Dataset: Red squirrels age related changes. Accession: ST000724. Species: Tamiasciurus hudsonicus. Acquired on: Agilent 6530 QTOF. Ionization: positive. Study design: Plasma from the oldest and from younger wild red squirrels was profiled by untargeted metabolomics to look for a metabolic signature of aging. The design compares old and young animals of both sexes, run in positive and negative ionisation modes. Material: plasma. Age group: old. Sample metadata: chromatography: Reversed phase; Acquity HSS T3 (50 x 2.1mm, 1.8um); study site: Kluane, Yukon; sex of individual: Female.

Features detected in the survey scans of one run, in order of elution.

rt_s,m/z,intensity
888,560.365,1.6e4
888,503.307,7.0e3
888,59.050,4.2e3
888,115.112,3.0e3
889,245.080,1.4e4
889,149.022,9.2e3
889,191.164,6.2e3
889,223.098,6.1e3
889,265.107,5.4e3
890,570.341,3.3e3
891,74.097,4.1e3
891,276.094,3.1e3
891,216.196,9.6e3
891,383.271,6.3e3
891,119.050,6.2e3
891,136.058,3.0e3
892,238.179,1.1e4
894,360.195,7.4e3
894,697.398,6.7e3
894,692.444,6.3e3
894,357.716,5.8e3
894,349.204,4.9e3
894,675.416,3.6e3
896,255.118,2.9e3
898,560.309,4.0e3
898,538.327,3.1e3
899,557.831,4.3e3
902,139.965,3.4e3
902,221.118,2.8e3
904,570.339,3.0e3
906,239.127,8.8e3
906,143.993,2.6e3
907,199.134,4.7e3
908,233.152,5.9e3
909,316.169,4.0e3
910,604.390,1.4e4
910,547.333,6.5e3
910,223.101,3.9e3
910,149.008,2.7e3
910,609.346,1.7e4
